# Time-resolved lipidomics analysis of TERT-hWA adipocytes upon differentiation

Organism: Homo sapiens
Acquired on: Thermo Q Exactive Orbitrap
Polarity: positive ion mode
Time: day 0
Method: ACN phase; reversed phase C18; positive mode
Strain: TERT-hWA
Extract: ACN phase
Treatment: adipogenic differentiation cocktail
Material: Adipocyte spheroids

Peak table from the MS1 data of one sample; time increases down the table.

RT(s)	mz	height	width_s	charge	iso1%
14	436.400	1.3e4	30	-	-
17	267.232	1.1e4	24	-	-
19	254.160	1.2e4	19	-	-
22	416.865	1.2e4	32	-	-
22	610.185	1.2e4	27	-	-
22	365.346	1.2e4	27	-	-
22	704.750	1.0e4	24	-	-
25	316.176	1.4e4	22	-	-
27	418.881	1.2e4	16	-	-
27	457.860	1.1e4	13	-	-
27	553.855	1.1e4	19	-	-
30	290.160	1.3e4	22	-	-
30	588.759	1.2e4	11	-	-
30	770.781	1.1e4	13	-	-
33	708.747	1.4e4	19	-	-
33	636.762	1.4e4	22	-	-
33	443.833	1.3e4	13	-	-
33	466.411	1.2e4	24	-	-
46	262.201	1.5e5	13	-	-
49	258.111	1.2e5	13	-	-
49	652.412	1.1e5	13	-	-
51	295.152	1.5e5	14	-	-
51	285.131	1.5e5	16	-	-
51	312.202	1.5e5	8	-	-
51	370.244	1.4e5	8	-	-
51	317.115	1.4e5	14	-	-
51	268.176	1.3e5	16	-	-
51	313.162	1.3e5	19	-	-
51	307.152	1.3e5	11	-	-
51	365.301	1.0e5	22	-	-
54	281.173	1.5e5	24	-	-
54	297.168	1.5e5	11	-	-
54	296.243	1.3e5	14	-	-
54	284.961	1.2e5	16	-	-
54	337.199	1.1e5	11	-	-
54	286.958	9.7e4	16	-	-
54	403.231	8.6e4	19	-	-
54	296.207	8.2e4	19	-	-
54	288.217	6.3e4	30	-	-
57	284.186	1.1e5	11	-	-
57	263.162	8.2e4	14	-	-
57	351.215	8.2e4	19	-	-
57	319.188	6.6e4	24	-	-
57	336.129	6.5e4	27	-	-
60	298.238	9.9e4	11	-	-
60	275.162	7.7e4	14	-	-
60	307.188	7.3e4	16	-	-
60	265.179	6.2e4	22	-	-
60	312.217	4.0e4	30	-	-
62	277.142	1.3e5	19	-	-
62	253.180	1.3e5	19	-	-
62	272.222	1.2e5	30	-	-
62	258.207	1.0e5	22	-	-
62	309.204	9.8e4	16	-	-
62	286.238	9.5e4	38	-	-
62	255.196	8.9e4	22	-	-
62	281.211	7.7e4	22	-	-
62	270.207	7.5e4	13	-	-
62	321.205	7.1e4	22	-	-
62	332.243	5.6e4	13	-	-
62	289.178	5.6e4	19	-	-
62	316.248	5.5e4	46	-	-
62	343.188	5.5e4	11	-	-
62	345.204	5.2e4	13	-	-
62	327.193	4.2e4	35	-	-
65	294.228	1.5e5	11	-	-
65	503.310	1.5e5	11	-	-
65	311.184	1.2e5	22	-	-
65	616.464	1.1e5	8	-	-
65	322.259	1.1e5	19	-	-
65	335.220	8.4e4	19	-	-
65	377.209	8.4e4	14	-	-
65	284.222	7.2e4	11	-	-
65	359.219	6.4e4	16	-	-
65	319.226	5.8e4	30	-	-
65	302.233	5.5e4	27	-	-
65	326.233	5.3e4	27	-	-
65	256.191	5.2e4	22	-	-
65	282.243	5.2e4	16	-	-
65	291.194	4.6e4	27	-	-
65	462.780	4.3e4	13	-	-
65	313.236	4.3e4	35	-	-
65	262.253	4.1e4	265	-	-
65	330.228	3.8e4	51	-	-
65	352.248	3.6e4	29	-	-
68	516.333	1.4e5	14	-	-
68	460.243	1.1e5	11	-	-
68	502.280	1.1e5	11	-	-
68	441.208	7.5e4	11	-	-
68	283.190	6.6e4	30	-	-
68	454.714	5.8e4	14	-	-
68	285.206	4.0e4	27	-	-
68	382.296	3.8e4	27	-	-
68	546.614	3.3e4	11	-	-
68	344.243	3.2e4	48	-	-
70	294.264	1.3e5	11	-	-
70	456.712	7.7e4	21	-	-
70	398.752	7.5e4	19	-	-
70	296.223	6.8e4	27	-	-
70	286.202	5.5e4	32	-	-
70	396.755	5.4e4	21	-	-
70	458.709	5.2e4	16	-	-
70	303.195	5.2e4	24	-	-
70	400.750	3.2e4	19	-	-
70	386.254	3.1e4	16	-	-
73	356.280	1.5e5	19	-	-
73	280.838	1.3e5	59	-	-
73	303.232	1.2e5	19	-	-
73	340.793	9.9e4	30	-	-
73	314.233	9.7e4	19	-	-
73	342.264	9.0e4	22	-	-
73	334.295	7.3e4	16	-	-
73	310.238	7.0e4	19	-	-
73	307.227	7.0e4	13	-	-
73	269.175	6.2e4	24	-	-
73	340.249	6.0e4	29	-	-
73	408.781	5.4e4	38	-	-
73	376.270	3.9e4	27	-	-
73	400.270	3.2e4	16	-	-
73	466.740	2.7e4	21	-	-
73	258.243	2.6e4	32	-	-
76	289.216	1.2e5	48	-	-
76	475.292	1.1e5	16	-	-
76	305.211	9.4e4	27	-	-
76	338.796	9.1e4	32	-	-
76	282.835	8.3e4	59	-	-
76	270.243	5.4e4	21	-	-
76	295.227	4.8e4	94	-	-
76	254.248	4.5e4	24	-	-
76	292.226	3.7e4	35	-	-
76	346.259	3.5e4	48	-	-
76	297.205	3.5e4	22	-	-
76	370.296	3.3e4	43	-	-
76	342.790	3.0e4	21	-	-
79	271.169	1.3e5	11	-	-
79	365.278	1.1e5	11	-	-
79	285.185	1.1e5	11	-	-
79	257.100	1.0e5	11	-	-
79	294.241	9.7e4	14	-	-
79	251.128	8.7e4	13	-	-
79	328.248	8.2e4	30	-	-
79	330.264	7.1e4	46	-	-
79	370.259	6.5e4	27	-	-
79	257.211	4.9e4	21	-	-
79	358.295	4.8e4	53	-	-
79	328.285	4.5e4	48	-	-
79	326.269	3.5e4	43	-	-
79	317.316	3.1e4	19	-	-
79	263.201	3.0e4	27	-	-
79	267.232	2.4e4	115	-	-
79	315.273	2.2e4	27	-	-
81	350.269	8.9e4	30	-	-
81	325.200	7.9e4	21	-	-
81	306.264	6.9e4	19	-	-
81	348.825	6.3e4	348	-	-
81	283.227	5.0e4	45	-	-
81	350.822	4.7e4	244	-	-
81	266.212	3.2e4	21	-	-
81	364.306	2.7e4	78	-	-
84	559.393	1.4e5	8	-	-
84	343.132	8.0e4	16	-	-
84	323.221	7.9e4	16	-	-
84	356.243	7.4e4	29	-	-
84	368.280	6.3e4	24	-	-
84	346.295	3.8e4	37	-	-
84	263.147	2.8e4	11	-	-
87	337.235	8.7e4	19	-	-
87	348.274	8.7e4	14	-	-
87	376.306	7.6e4	11	-	-
87	320.243	6.6e4	14	-	-
87	316.285	6.3e4	32	-	-
87	332.259	6.0e4	16	-	-
87	280.248	5.8e4	16	-	-
87	253.162	5.0e4	11	-	-
87	336.852	2.8e4	59	-	-
87	374.254	2.7e4	19	-	-
87	476.770	2.3e4	16	-	-
87	413.267	1.8e4	21	-	-
89	471.341	1.4e5	11	2	49
89	277.217	9.4e4	14	-	-
89	293.210	8.5e4	40	-	-
89	287.201	8.4e4	35	-	-
89	278.894	6.5e4	134	-	-
89	364.811	6.1e4	238	-	-
89	271.206	3.1e4	45	-	-
89	366.301	2.9e4	27	-	-
89	294.170	2.1e4	27	-	-
92	365.136	1.6e5	11	-	-
92	384.275	1.2e5	13	-	-
92	277.180	1.2e5	11	-	-
92	449.328	1.1e5	8	-	-
92	364.285	4.8e4	19	-	-
92	308.222	4.0e4	32	-	-
92	271.115	3.6e4	11	-	-
92	360.275	3.5e4	13	-	-
92	468.260	2.3e4	16	-	-
92	336.253	2.2e4	24	-	-
95	339.217	1.1e5	11	-	-
95	382.259	9.3e4	11	-	-
95	413.233	3.9e4	11	-	-
95	388.270	2.0e4	11	-	-
97	307.188	1.4e5	11	-	-
97	265.216	9.5e4	13	-	-
97	310.274	6.7e4	8	-	-
97	378.322	6.4e4	11	-	-
97	748.543	5.8e4	11	-	-
97	405.301	5.2e4	11	-	-
97	792.569	4.7e4	11	-	-
100	330.170	1.5e5	13	-	-
100	369.348	1.2e5	11	-	-
100	344.186	1.1e5	8	-	-
100	251.201	8.5e4	21	-	-
100	477.097	8.3e4	13	-	-
100	415.106	8.1e4	16	-	-
100	425.135	7.8e4	13	-	-
100	368.316	5.8e4	24	-	-
100	493.123	5.3e4	13	-	-
100	398.174	5.3e4	11	-	-
100	380.223	4.4e4	11	-	-
100	289.179	3.9e4	11	-	-
100	261.222	3.3e4	21	-	-
100	473.065	2.8e4	11	-	-
100	396.311	2.2e4	27	-	-
100	354.300	1.7e4	16	-	-
103	288.254	1.0e5	11	-	-
103	372.275	9.8e4	11	-	-
103	499.079	5.3e4	13	-	-
103	286.274	5.0e4	67	-	-
103	412.306	4.5e4	21	-	-
103	483.094	3.8e4	11	-	-
103	290.233	3.1e4	19	-	-
103	257.211	2.2e4	16	-	-
103	290.135	1.9e4	13	-	-
105	343.259	9.5e4	11	-	-
105	390.285	9.4e4	13	-	-
105	529.383	8.7e4	11	-	-
105	620.437	8.5e4	11	-	-
105	294.264	7.9e4	13	-	-
105	314.306	5.8e4	11	-	-
105	256.300	4.9e4	13	-	-
105	345.240	3.9e4	40	-	-
105	537.166	2.1e4	40	-	-
108	507.370	1.3e5	11	-	-
108	572.438	8.5e4	11	-	-
108	616.464	7.2e4	11	-	-
108	294.866	6.6e4	209	-	-
108	334.274	3.7e4	40	-	-
108	285.243	1.8e4	16	-	-
111	636.399	1.5e5	8	-	-
111	532.352	1.3e5	8	-	-
111	577.411	1.1e5	8	-	-
111	576.411	9.5e4	11	-	-
111	680.426	9.4e4	11	-	-
111	324.253	8.9e4	21	-	-
111	430.841	5.9e4	211	-	-
111	271.227	3.1e4	86	-	-
111	366.807	2.3e4	112	-	-
111	285.131	2.1e4	11	-	-
111	267.918	1.7e4	19	-	-
113	532.385	1.3e5	11	-	-
113	368.293	1.3e5	11	-	-
113	342.168	1.2e5	11	-	-
113	864.626	1.0e5	11	-	-
113	310.202	9.1e4	11	-	-
113	528.412	9.0e4	11	-	-
113	352.248	7.8e4	8	-	-
113	265.144	6.4e4	11	-	-
113	366.264	4.6e4	32	-	-
113	310.851	3.9e4	166	-	-
113	746.528	3.6e4	13	-	-
113	339.253	2.7e4	24	-	-
113	432.838	2.6e4	21	-	-
113	392.265	2.5e4	24	-	-
113	352.825	2.4e4	40	-	-
113	300.822	2.4e4	94	-	-
113	394.296	2.4e4	16	-	-
113	504.785	2.3e4	19	-	-
113	334.295	2.1e4	24	-	-
116	488.359	1.1e5	8	-	-
116	484.385	1.0e5	16	-	-
116	281.173	8.6e4	11	-	-
116	374.327	8.2e4	13	-	-
116	318.301	7.2e4	11	-	-
116	276.217	6.0e4	11	-	-
116	399.179	5.1e4	16	-	-
116	702.501	5.0e4	16	-	-
116	362.866	4.9e4	118	-	-
116	374.290	3.4e4	43	-	-
116	294.878	3.4e4	118	-	-
116	273.221	3.1e4	48	-	-
116	252.181	2.8e4	222	-	-
116	273.861	2.2e4	64	-	-
116	550.844	1.8e4	21	-	-
118	318.243	1.3e5	13	-	-
118	320.259	1.0e5	13	-	-
118	444.332	9.8e4	11	-	-
118	440.359	9.6e4	16	-	-
118	658.475	9.2e4	11	-	-
118	404.820	3.7e4	212	-	-
118	388.270	3.1e4	11	-	-
121	614.448	1.1e5	11	-	-
121	396.333	9.6e4	13	-	-
121	400.306	8.4e4	19	-	-
121	372.311	4.9e4	27	-	-
121	476.359	4.1e4	19	-	-
121	360.238	2.7e4	61	-	-
121	412.190	2.4e4	11	-	-
121	356.316	2.3e4	16	-	-
121	350.254	1.6e4	16	-	-
124	426.322	1.5e5	16	-	-
124	275.237	1.1e5	8	-	-
124	338.306	1.0e5	8	-	-
124	346.880	4.5e4	212	-	-
124	602.430	4.4e4	24	-	-
124	624.443	3.9e4	24	-	-
124	335.279	3.7e4	34	-	-
124	507.138	3.6e4	16	-	-
124	366.322	3.2e4	21	-	-
124	276.233	1.6e4	13	-	-
126	371.163	1.5e5	19	1	20
126	352.306	1.3e5	16	-	-
126	398.290	1.0e5	13	-	-
126	766.532	8.8e4	11	-	-
126	439.151	6.7e4	16	-	-
126	331.226	6.3e4	13	-	-
126	580.417	5.9e4	27	-	-
126	468.309	4.1e4	13	-	-
126	291.232	3.3e4	40	-	-
126	394.259	2.7e4	70	-	-
129	305.269	1.4e5	16	-	-
129	536.391	7.1e4	27	2	59
129	558.403	6.3e4	30	-	-
129	429.122	5.4e4	16	-	-
129	491.113	5.3e4	16	-	-
129	513.095	3.4e4	13	-	-
129	497.109	2.8e4	11	-	-
129	575.126	2.6e4	11	-	-
132	390.285	1.4e5	13	-	-
132	401.233	1.3e5	8	-	-
132	383.222	1.1e5	8	-	-
132	418.259	1.0e5	8	-	-
132	367.209	9.0e4	11	-	-
132	446.290	7.4e4	8	-	-
132	340.285	3.2e4	67	-	-
132	284.222	2.9e4	27	-	-
132	629.370	2.0e4	29	-	-
134	329.211	1.4e5	13	-	-
134	374.269	1.3e5	11	-	-
134	514.377	7.5e4	30	2	60
134	362.254	7.1e4	13	-	-
134	253.216	5.9e4	19	-	-
134	466.375	5.5e4	11	-	-
134	391.108	4.2e4	24	-	-
134	298.274	4.2e4	19	-	-
134	340.249	3.9e4	19	-	-
134	323.221	2.9e4	35	-	-
134	267.159	2.7e4	72	-	-
134	602.931	2.4e4	30	-	-
137	269.209	1.3e5	16	-	-
137	422.348	1.2e5	14	-	-
137	261.243	1.1e5	19	-	-
137	492.364	7.8e4	30	2	49
137	278.269	6.6e4	19	-	-
137	271.191	5.3e4	16	-	-
137	370.332	2.3e4	24	-	-
137	280.248	2.0e4	22	-	-
140	306.852	1.2e5	287	-	-
140	376.284	1.1e5	16	-	-
140	529.383	1.1e5	11	-	-
140	808.542	9.8e4	11	-	-
140	470.351	7.1e4	38	2	57
140	313.216	5.5e4	16	-	-
140	542.427	5.4e4	11	-	-
140	558.905	3.7e4	35	-	-
140	378.839	3.3e4	182	-	-
140	481.357	2.3e4	51	-	-
143	378.322	1.6e5	11	-	-
143	507.369	1.4e5	11	-	-
143	494.325	1.1e5	22	1	25
143	350.290	7.8e4	14	-	-
143	420.260	7.3e4	11	-	-
143	834.616	2.6e4	33	-	-
143	558.858	2.3e4	19	-	-
143	283.890	2.2e4	40	-	-
145	764.516	1.2e5	11	-	-
145	544.341	1.0e5	16	-	-
145	318.264	5.4e4	11	-	-
145	498.400	4.8e4	14	-	-
145	334.295	3.9e4	32	-	-
145	258.243	3.6e4	25	-	-
145	382.837	2.7e4	99	-	-
145	388.342	2.5e4	56	-	-
145	368.810	2.4e4	112	-	-
148	720.490	1.0e5	11	-	-
148	429.319	8.5e4	11	-	-
148	530.405	6.9e4	11	-	-
148	454.375	5.2e4	14	-	-
148	362.853	5.1e4	239	-	-
148	790.589	4.6e4	40	-	-
148	408.781	1.9e4	49	-	-
